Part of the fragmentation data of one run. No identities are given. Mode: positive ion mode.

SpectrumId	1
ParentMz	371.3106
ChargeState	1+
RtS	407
m/z	int (%)
101.058	27
111.043	56
116.966	19
129.053	47
138.990	11
147.063	11
195.033	100
268.260	38
285.006	15
355.064	9

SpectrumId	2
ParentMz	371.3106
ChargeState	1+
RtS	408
m/z	int (%)
110.983	5
128.992	22
146.972	19
241.082	25
259.122	100
268.207	14
329.073	5
353.195	13
354.264	5
355.060	34

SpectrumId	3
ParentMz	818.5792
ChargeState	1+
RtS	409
m/z	int (%)
441.452	4
633.640	100
726.125	9
729.228	5
731.595	18
760.836	7
769.062	4
783.214	7
791.100	4
800.607	16

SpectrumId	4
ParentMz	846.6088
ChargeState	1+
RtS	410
m/z	int (%)
562.349	9
564.281	21
639.634	7
661.144	9
661.774	100
759.607	9
811.317	6
817.360	6
825.276	6
828.619	12

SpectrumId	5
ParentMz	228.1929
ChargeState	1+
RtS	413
m/z	int (%)
129.043	2
151.109	2
175.125	33
193.144	80
210.157	14
211.144	100

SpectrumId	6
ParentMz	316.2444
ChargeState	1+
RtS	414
m/z	int (%)
85.089	13
155.177	5
215.928	4
242.151	4
257.156	100
258.126	5
274.077	4
280.888	10
298.134	26
299.054	24

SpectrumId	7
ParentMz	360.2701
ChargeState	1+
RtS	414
m/z	int (%)
144.100	3
145.048	10
163.145	2
181.156	4
269.963	2
283.186	8
301.197	3
320.850	11
330.845	3
360.269	100

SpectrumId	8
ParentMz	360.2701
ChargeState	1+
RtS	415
m/z	int (%)
145.076	43
181.152	15
199.143	21
283.193	55
288.286	21
297.251	16
300.110	16
301.312	100
342.165	44
343.135	88

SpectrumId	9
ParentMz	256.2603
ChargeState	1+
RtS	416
m/z	int (%)
203.237	9
210.262	7
213.119	8
215.008	16
220.148	16
221.201	18
224.170	9
238.102	100
239.080	52
240.088	11

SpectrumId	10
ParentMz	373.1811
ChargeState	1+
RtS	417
m/z	int (%)
101.059	19
111.043	70
129.053	13
141.089	3
169.084	17
187.094	100
227.124	7
245.135	3
373.181	4

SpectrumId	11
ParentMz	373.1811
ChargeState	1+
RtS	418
m/z	int (%)
111.051	3
169.130	10
187.050	100
227.131	38
245.224	4
329.353	3
338.371	3
355.122	19
356.301	6
357.104	19

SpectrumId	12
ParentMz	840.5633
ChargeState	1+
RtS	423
m/z	int (%)
120.964	8
155.094	7
190.227	6
207.995	100
356.144	6
507.985	8
633.570	19
655.555	23
710.870	7
753.461	7

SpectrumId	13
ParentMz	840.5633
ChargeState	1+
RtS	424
m/z	int (%)
207.928	4
633.749	12
653.798	4
655.642	100
709.285	4
742.731	7
746.650	4
753.637	22
804.857	4
823.359	6

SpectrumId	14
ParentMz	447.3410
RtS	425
m/z	int (%)
141.033	88
289.177	100
307.130	70
361.851	31
387.075	22
402.383	21
403.490	26
429.117	77
430.247	67
431.121	49

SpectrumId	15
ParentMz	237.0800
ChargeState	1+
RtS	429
m/z	int (%)
116.966	89
117.068	3
134.977	11
152.987	3
191.083	4
195.033	100
219.077	4
227.922	5
237.078	5

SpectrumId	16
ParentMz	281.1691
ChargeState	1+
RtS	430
m/z	int (%)
95.084	2
104.991	3
105.032	23
109.100	1
161.057	1
182.115	2
245.093	2
263.102	3
263.194	2
281.168	100

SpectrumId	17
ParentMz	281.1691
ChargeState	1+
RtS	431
m/z	int (%)
105.071	12
137.115	7
179.078	8
193.091	7
223.066	17
235.121	7
239.108	16
245.265	18
263.118	100
264.216	13

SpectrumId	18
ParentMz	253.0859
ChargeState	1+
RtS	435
m/z	int (%)
105.032	15
108.925	27
109.100	9
116.967	22
132.961	11
168.981	22
211.910	9
229.920	100
239.916	30
253.083	10

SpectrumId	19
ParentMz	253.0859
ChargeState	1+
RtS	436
m/z	int (%)
155.045	5
175.054	8
177.142	6
193.017	17
195.037	35
207.263	12
209.095	5
210.981	30
217.252	27
235.133	100

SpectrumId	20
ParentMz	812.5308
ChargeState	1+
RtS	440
m/z	int (%)
207.865	100
454.222	10
528.427	7
605.582	89
627.553	95
714.643	58
725.502	94
772.100	6
794.853	9
795.471	6

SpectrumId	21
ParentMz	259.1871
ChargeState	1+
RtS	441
m/z	int (%)
105.032	13
109.098	10
175.109	13
183.918	8
198.183	13
199.115	8
203.059	100
231.923	10
241.118	17
241.156	11

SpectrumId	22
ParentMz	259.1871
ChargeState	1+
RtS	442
m/z	int (%)
129.032	11
147.039	96
199.148	17
200.933	18
203.184	11
217.111	21
217.973	13
231.147	12
241.159	100
242.125	44

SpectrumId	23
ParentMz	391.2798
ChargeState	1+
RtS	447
m/z	int (%)
71.079	7
113.052	28
148.932	80
166.931	18
260.992	28
278.121	3
279.076	100
373.229	3

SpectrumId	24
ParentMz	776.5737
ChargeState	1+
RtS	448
m/z	int (%)
591.607	100
656.213	6
678.897	6
689.394	8
716.708	7
733.010	7
740.502	12
750.264	6
759.402	16
767.451	15

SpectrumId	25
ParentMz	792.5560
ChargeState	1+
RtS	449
m/z	int (%)
605.744	7
606.714	19
607.673	100
705.633	32
729.427	25
747.155	9
757.385	13
762.819	14
774.719	16
775.634	9

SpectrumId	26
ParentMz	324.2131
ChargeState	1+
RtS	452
m/z	int (%)
238.868	5
250.163	12
263.329	5
264.150	6
274.124	6
278.315	13
279.292	6
280.110	8
306.179	100
307.214	12

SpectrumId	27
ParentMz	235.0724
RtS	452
m/z	int (%)
105.032	8
128.952	2
156.997	1
191.083	1
193.018	8
193.098	1
207.077	25
212.894	4
217.192	2
235.072	100

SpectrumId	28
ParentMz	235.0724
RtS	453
m/z	int (%)
105.071	6
151.101	7
175.082	14
176.057	7
179.169	9
189.116	7
193.099	54
193.805	6
206.927	8
217.096	100

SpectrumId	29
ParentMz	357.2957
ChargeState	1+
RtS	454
m/z	int (%)
105.032	5
115.037	23
227.923	13
237.917	6
267.964	35
287.002	5
298.843	4
316.854	100
317.855	4
326.849	28

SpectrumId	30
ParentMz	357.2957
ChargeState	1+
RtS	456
m/z	int (%)
115.004	42
133.020	21
227.098	22
245.164	100
283.078	4
296.968	23
316.057	5
339.153	29
340.190	15
341.120	8

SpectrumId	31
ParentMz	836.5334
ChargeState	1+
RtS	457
m/z	int (%)
554.342	5
629.653	8
651.657	100
730.875	4
748.545	18
749.667	69
751.944	15
801.323	4
818.432	8
819.492	15

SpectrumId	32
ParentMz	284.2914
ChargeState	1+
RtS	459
m/z	int (%)
126.119	7
192.200	6
224.045	9
239.195	33
241.966	6
249.099	8
256.240	7
266.220	100
267.128	80
268.024	7

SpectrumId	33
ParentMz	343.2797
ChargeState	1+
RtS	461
m/z	int (%)
118.981	12
205.155	11
231.106	44
240.139	100
243.040	60
283.204	14
286.971	20
299.327	20
325.147	47
326.157	17

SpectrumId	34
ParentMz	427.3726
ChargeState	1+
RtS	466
m/z	int (%)
101.058	51
111.043	100
129.053	63
136.060	3
141.163	3
147.063	6
164.919	3
269.208	6
295.146	2
318.851	4

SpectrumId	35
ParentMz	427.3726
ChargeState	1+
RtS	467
m/z	int (%)
111.038	4
129.083	11
269.185	100
287.259	22
367.069	4
409.199	6
410.269	4

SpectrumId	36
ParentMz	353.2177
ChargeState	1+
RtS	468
m/z	int (%)
162.085	92
244.103	27
307.300	2
317.241	3
322.247	5
335.207	100
336.235	5

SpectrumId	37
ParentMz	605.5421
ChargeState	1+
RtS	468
m/z	int (%)
93.069	22
95.084	100
97.100	46
109.100	64
111.115	24
121.100	44
123.115	22
135.115	39
149.131	17
605.543	23

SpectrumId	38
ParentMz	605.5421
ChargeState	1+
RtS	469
m/z	int (%)
265.183	52
267.261	42
404.276	23
517.050	21
547.333	86
560.607	19
570.379	27
578.009	18
587.219	74
588.362	100

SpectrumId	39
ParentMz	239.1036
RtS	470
m/z	int (%)
89.109	6
105.052	18
132.963	30
161.043	100
175.113	6
177.147	7
193.050	21
195.179	12
203.215	8
221.066	100

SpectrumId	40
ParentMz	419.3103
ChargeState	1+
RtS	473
m/z	int (%)
127.018	43
274.332	9
275.128	100
293.097	43
359.101	6
361.093	8
363.097	7
374.859	6
401.222	21
402.264	17

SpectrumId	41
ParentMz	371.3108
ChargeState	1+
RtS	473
m/z	int (%)
101.058	16
111.043	34
116.966	20
129.053	36
195.033	100
268.260	34
268.946	9
269.126	25
285.007	11
361.959	10

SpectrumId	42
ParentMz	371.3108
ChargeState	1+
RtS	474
m/z	int (%)
128.949	27
146.954	20
241.141	26
259.117	100
268.193	15
269.072	7
329.112	5
353.126	12
354.187	4
355.049	36

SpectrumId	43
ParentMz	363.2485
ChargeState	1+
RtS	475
m/z	int (%)
99.072	23
148.964	13
246.105	5
247.074	100
265.172	24
303.143	4
320.152	4
321.276	3
345.119	25
345.989	5

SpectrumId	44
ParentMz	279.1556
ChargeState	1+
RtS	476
m/z	int (%)
95.084	31
105.032	36
109.100	42
121.099	26
123.115	30
137.094	24
149.021	100
255.911	26
261.089	33
261.217	29

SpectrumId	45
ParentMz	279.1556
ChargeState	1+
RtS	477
m/z	int (%)
148.945	23
167.036	6
175.112	4
204.973	100
219.211	5
233.265	6
236.972	3
243.187	6
261.144	37
261.944	5

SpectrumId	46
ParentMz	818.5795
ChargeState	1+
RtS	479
m/z	int (%)
421.177	7
471.263	4
633.696	74
653.479	4
729.514	15
731.558	7
775.329	4
783.377	100
800.362	4
801.164	7

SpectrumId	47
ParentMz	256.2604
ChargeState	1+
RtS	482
m/z	int (%)
139.077	10
159.062	17
161.042	21
198.146	8
210.078	8
213.042	8
220.251	23
221.212	12
238.263	90
239.175	100

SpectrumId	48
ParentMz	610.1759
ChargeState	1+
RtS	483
m/z	int (%)
149.043	17
221.081	27
239.092	11
281.047	15
285.005	26
299.057	15
355.065	100
400.978	13
415.031	9
418.989	6

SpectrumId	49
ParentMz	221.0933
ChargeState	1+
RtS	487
m/z	int (%)
123.096	11
147.057	20
149.078	15
161.036	21
163.128	20
164.996	14
177.924	16
186.166	13
193.061	25
203.062	100

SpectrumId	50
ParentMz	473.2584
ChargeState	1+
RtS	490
m/z	int (%)
343.188	22
387.908	68
388.979	29
412.961	51
415.178	28
417.318	37
428.172	33
431.838	56
455.250	100
456.369	52

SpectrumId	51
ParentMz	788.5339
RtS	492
m/z	int (%)
184.046	8
506.469	6
603.691	100
649.258	6
690.764	5
714.389	5
730.885	4
746.278	9
770.529	15
771.542	14

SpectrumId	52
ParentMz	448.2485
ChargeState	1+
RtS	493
m/z	int (%)
112.986	22
301.192	14
359.231	5
429.936	8
431.190	100
432.078	5

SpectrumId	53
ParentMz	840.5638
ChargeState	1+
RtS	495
m/z	int (%)
208.034	5
556.348	3
633.726	14
655.604	100
656.509	8
742.709	8
753.605	16
794.105	3
806.259	4
816.380	2

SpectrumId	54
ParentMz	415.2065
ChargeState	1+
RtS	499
m/z	int (%)
119.030	100
247.119	7
277.049	10
279.134	8
295.119	41
299.187	6
354.175	8
355.106	7
397.232	24
398.319	6

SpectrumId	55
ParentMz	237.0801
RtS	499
m/z	int (%)
116.966	59
134.977	10
191.083	2
195.033	100
209.093	2
227.922	4
237.079	11

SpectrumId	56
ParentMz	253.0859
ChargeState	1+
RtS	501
m/z	int (%)
91.053	16
105.032	15
108.925	14
116.967	11
133.063	100
168.982	20
193.098	11
229.920	63
235.109	11
239.916	19

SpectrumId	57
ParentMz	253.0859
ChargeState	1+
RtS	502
m/z	int (%)
59.090	12
133.176	6
155.127	6
193.009	31
195.045	33
197.152	7
207.107	18
211.023	42
235.168	100
236.103	5

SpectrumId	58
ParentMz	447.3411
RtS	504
m/z	int (%)
99.125	12
141.018	59
289.165	100
307.075	43
387.179	19
391.205	22
402.849	17
429.129	40
430.247	26
431.144	71

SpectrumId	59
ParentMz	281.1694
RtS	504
m/z	int (%)
104.991	3
105.032	4
109.100	2
147.042	3
193.062	3
219.077	3
245.092	6
263.104	6
263.198	3
281.168	100

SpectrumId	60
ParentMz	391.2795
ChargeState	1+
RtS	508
m/z	int (%)
113.044	29
148.922	73
166.969	20
260.997	25
279.096	100
373.220	3

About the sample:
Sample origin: Homo sapiens
Mass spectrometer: LTQ Orbitrap Velos
Preparation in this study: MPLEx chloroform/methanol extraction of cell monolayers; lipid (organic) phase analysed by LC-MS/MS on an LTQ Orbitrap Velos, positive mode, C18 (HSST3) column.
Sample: strain: Calu-3; time: 0 h; extract: MPLEx chloroform/methanol, organic phase (lipids); method: lipidomics LC-MS/MS, positive mode, C18 column, LTQ Orbitrap Velos; material: cultured lung cells, lipid extract; treatment: pandemic H1N1 influenza virus (Cal04)
Project: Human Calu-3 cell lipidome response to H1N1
